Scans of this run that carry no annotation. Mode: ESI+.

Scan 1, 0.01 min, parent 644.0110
120.9787=55
308.0197=59
389.9932=54
455.9929=61
456.9938=56
518.0104=145
520.0114=55
538.0179=68
541.9976=72
582.0070=110
602.0151=381
603.0269=106
637.9945=55
644.0101=999

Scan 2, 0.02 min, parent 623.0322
289.9438=50
331.9554=103
351.9596=74
353.9556=37
393.9704=176
413.9777=115
415.9731=115
455.9868=181
457.9854=50
475.9945=176
477.9904=315
540.0058=873
541.0103=90
558.0161=273
623.0319=999

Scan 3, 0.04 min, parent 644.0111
310.9916=50
373.9700=65
520.0323=48
538.0062=62
540.0096=70
558.0211=52
582.0211=189
602.0229=440
603.0281=119
604.0309=48
644.0116=999

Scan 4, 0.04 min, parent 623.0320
287.9487=47
289.9437=62
290.9279=49
291.9390=38
331.9533=85
351.9589=61
393.9695=203
395.9667=36
413.9778=121
415.9713=122
455.9870=174
457.9808=47
475.9929=221
477.9892=339
478.9868=41
540.0064=866
541.0089=109
558.0170=287
623.0319=999

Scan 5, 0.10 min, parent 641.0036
455.9872=131
602.0250=999
603.0279=144
622.0155=84

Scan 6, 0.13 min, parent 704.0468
582.0170=59
602.0249=102
644.0097=999
645.0142=171
646.0167=48
659.9791=49
685.9723=57

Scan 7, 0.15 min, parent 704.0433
433.8841=42
457.9988=40
492.8987=40
519.0326=42
582.0063=55
602.0224=256
644.0142=999
645.0060=53
685.9886=61

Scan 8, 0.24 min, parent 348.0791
104.1079=193
198.9728=63
221.0183=999
222.0230=51
280.0917=242
281.0953=26

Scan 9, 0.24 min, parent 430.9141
104.1072=680
125.0014=52
137.0235=53
154.0561=63
158.9639=316
168.9641=277
169.9839=53
173.9925=50
184.0732=319
195.0136=53
221.0189=999
222.0223=88
226.9518=168
227.9906=88
228.0323=72
236.9929=207
255.9511=69
267.0420=89
276.0737=51
278.9511=115
280.0903=632
281.1011=58
296.0663=270
305.0282=58
320.0619=79
348.0314=52
365.1149=61
371.0399=49
373.0674=95
373.1324=53
429.1749=78

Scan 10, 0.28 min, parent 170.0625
98.9840=209
104.1068=999
108.0102=214
124.9992=666
133.0331=252
134.0378=266
136.0510=223
136.9293=634
137.0329=266
149.9595=209
154.9426=541
156.9738=452
158.9744=342
164.9836=333
167.0271=252
168.0842=206

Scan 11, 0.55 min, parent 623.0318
287.9490=45
289.9416=70
291.9399=51
311.9478=37
331.9542=105
333.9479=38
351.9597=83
353.9576=51
373.9658=50
393.9721=193
395.9651=56
413.9770=119
415.9732=135
455.9870=213
457.9856=68
475.9929=223
477.9896=407
478.9809=47
540.0065=956
541.0084=131
558.0160=348
559.0175=52
623.0314=999

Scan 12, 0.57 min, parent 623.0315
287.9470=63
289.9438=70
290.9268=46
291.9389=44
331.9528=105
333.9478=40
351.9581=88
393.9700=189
413.9772=147
415.9721=141
455.9883=176
457.9839=63
475.9944=183
477.9885=376
478.9892=46
540.0060=984
541.0102=113
558.0155=327
623.0317=999

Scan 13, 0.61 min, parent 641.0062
273.0952=114
345.2410=108
349.0704=137
408.1540=109
449.9285=108
475.9395=113
602.0226=999

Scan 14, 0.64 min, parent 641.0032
319.9872=319
455.9561=323
461.3517=419
495.9768=338
602.0245=999
604.9705=328

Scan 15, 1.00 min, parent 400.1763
104.1074=232
115.9594=260
123.0450=57
133.9697=123
151.9800=132
181.0173=65
182.1168=62
184.0732=999
219.1047=56
261.0695=57
297.1141=56
299.1841=55
373.9654=62

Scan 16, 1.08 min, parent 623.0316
269.9372=38
287.9468=47
289.9435=64
331.9551=85
351.9615=61
353.9575=49
373.9628=39
393.9703=200
413.9757=123
415.9727=137
455.9872=181
457.9843=52
475.9935=240
477.9897=358
478.9867=46
540.0060=944
541.0079=122
558.0161=315
623.0321=999

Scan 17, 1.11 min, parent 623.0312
289.9453=68
291.9384=43
331.9545=100
333.9494=46
351.9600=86
353.9537=46
373.9645=40
393.9714=198
413.9752=134
415.9726=118
455.9871=181
457.9832=72
475.9948=182
477.9886=345
478.9856=44
540.0056=999
541.0096=105
558.0159=290
559.0189=39
623.0314=953

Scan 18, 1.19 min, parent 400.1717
111.0447=79
115.9597=125
124.9990=129
133.9696=122
151.9794=77
159.0158=52
184.0729=999
184.9781=53
185.0788=77
192.9288=59
202.9945=57
214.0779=60
261.1537=56
295.9770=59
373.9678=52
395.9867=60

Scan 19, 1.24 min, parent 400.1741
104.1079=57
114.9650=47
115.9581=58
120.0030=44
124.9993=142
131.9736=68
133.9695=280
143.0723=88
151.9813=58
172.9698=51
184.0737=999
185.0795=78
193.0002=56
254.9323=47
329.9656=45
373.9609=62

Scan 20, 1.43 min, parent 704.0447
301.0724=53
354.1017=51
474.7766=50
497.9811=68
540.0013=54
582.0181=87
602.0253=184
644.0129=999
645.0121=161
646.0073=76

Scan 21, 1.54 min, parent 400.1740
104.1067=108
105.1120=41
106.1072=42
115.9586=92
125.9946=34
133.9681=173
140.0723=38
151.9845=77
174.9920=44
184.0733=999
185.0782=38
189.0135=40
217.1102=34
285.0991=39
393.9753=65

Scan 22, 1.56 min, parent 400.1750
104.1081=161
111.0444=78
115.9635=56
124.9987=100
133.9711=233
151.9822=159
184.0742=999
185.0748=207
188.9489=56
206.9699=53
211.1378=53
217.1088=53
269.9385=55
277.9619=53
326.9907=59
351.9650=70
371.9658=50
397.9796=74
400.1743=54

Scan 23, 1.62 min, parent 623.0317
289.9419=50
291.9363=40
331.9543=86
351.9594=74
353.9581=39
393.9705=181
413.9772=111
415.9740=105
455.9885=187
457.9834=51
475.9938=183
477.9879=335
478.9872=44
540.0061=916
541.0100=102
558.0163=301
559.0190=36
623.0314=999

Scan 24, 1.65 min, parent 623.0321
289.9432=50
331.9552=100
351.9616=67
353.9539=49
393.9709=183
413.9771=130
415.9722=115
455.9872=183
457.9825=44
475.9940=215
477.9890=375
478.9883=40
540.0057=999
541.0077=131
558.0147=305
623.0319=999

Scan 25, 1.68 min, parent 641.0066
602.0233=999
637.9627=94

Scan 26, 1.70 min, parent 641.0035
315.1084=118
420.9768=114
601.2935=124
602.0203=999
603.0076=112
640.9974=188

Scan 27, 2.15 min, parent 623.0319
289.9439=52
290.9280=41
291.9374=42
331.9539=109
351.9583=83
353.9573=46
393.9721=190
413.9763=116
415.9713=112
455.9872=165
457.9843=52
475.9938=179
477.9890=349
478.9870=48
540.0056=870
541.0082=95
558.0174=277
623.0326=999

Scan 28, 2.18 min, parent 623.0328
269.9374=42
289.9434=65
291.9386=40
331.9539=104
351.9591=79
353.9544=50
373.9627=37
393.9704=194
413.9762=127
415.9727=104
455.9892=152
457.9852=63
475.9950=198
477.9903=371
540.0060=899
541.0096=99
558.0169=282
623.0319=999

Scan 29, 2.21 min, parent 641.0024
602.0256=999
603.0145=99

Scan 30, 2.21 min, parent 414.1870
104.1086=64
125.0011=93
174.9473=58
184.0736=999
185.0773=122
187.0748=54
230.0499=55
231.1190=123
232.8843=59
273.0979=58
396.1694=55

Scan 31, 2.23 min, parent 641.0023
582.0104=152
602.0227=999
603.0230=141

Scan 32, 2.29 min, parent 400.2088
104.1078=132
125.0002=65
133.9683=197
151.9863=54
167.0452=62
176.9623=53
184.0747=999
185.0787=92
243.1081=54
247.9405=57
269.9330=68
275.1642=54
277.9682=75
331.9541=82
341.9914=59
377.2733=57
400.2086=85

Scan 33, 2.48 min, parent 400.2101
104.1088=209
113.9644=59
115.9583=76
124.9970=123
131.9788=84
133.9727=96
154.9943=50
166.9248=44
184.0745=999
185.0753=156
217.1483=74
218.1426=54
236.1396=42
391.9713=43
397.9651=51
400.2096=137

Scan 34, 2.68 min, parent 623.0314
125.9923=40
287.9468=36
289.9428=62
290.9282=36
291.9377=54
329.9570=44
331.9543=113
333.9523=36
351.9600=92
373.9644=44
393.9701=209
395.9677=50
413.9775=135
415.9732=144
455.9879=192
457.9824=54
475.9927=246
477.9888=416
478.9835=44
540.0059=964
541.0106=111
558.0166=317
559.0182=42
623.0324=999

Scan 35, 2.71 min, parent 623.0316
269.9353=43
287.9482=58
289.9414=63
290.9270=41
291.9382=43
331.9547=90
351.9597=88
353.9568=51
373.9628=42
391.9756=42
393.9719=223
395.9654=48
413.9772=136
415.9731=125
455.9872=198
457.9854=78
475.9937=229
477.9901=388
478.9917=42
540.0060=973
541.0084=122
558.0158=321
559.0181=47
623.0322=999

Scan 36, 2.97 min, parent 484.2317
104.1098=122
156.0985=51
182.9546=68
184.0735=999
185.0767=84
199.0505=69
211.0961=56
235.0191=58
236.1329=52
241.1126=53
262.1021=55
305.0554=50
316.0747=65
464.9591=66
481.2364=88
484.2314=181

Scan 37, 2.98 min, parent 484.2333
104.1086=185
105.1169=45
124.9984=90
152.0755=39
184.0724=999
185.0731=45
191.1048=35
213.1703=35
227.1473=38
245.0831=37
245.1408=40
481.2523=64
482.2652=56
484.2339=116

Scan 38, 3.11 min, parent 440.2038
104.1072=118
125.0012=148
184.0733=999
257.1385=27
259.1555=29
268.0805=26
283.1064=31
285.1166=36
440.2075=48

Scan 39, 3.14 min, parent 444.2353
104.1075=172
125.0005=31
184.0737=999
185.0765=114
197.1162=26
198.0858=21
258.1047=21
380.1813=45
412.2133=121

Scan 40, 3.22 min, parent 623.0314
287.9460=46
289.9432=63
331.9546=99
351.9605=78
353.9561=51
393.9701=213
395.9675=46
413.9760=127
415.9721=138
455.9867=200
457.9822=49
475.9939=209
477.9892=366
478.9890=43
540.0070=985
541.0086=106
558.0169=316
559.0172=41
623.0317=999

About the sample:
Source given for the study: Chordata
Instrument: maXis
Health: no disease reported
Method: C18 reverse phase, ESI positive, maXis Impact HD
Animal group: reptile
Extract: methanol (100%)
Material: feces (bile acid extract)
Title: TEST Bile Acids
Keywords: Bile Acids
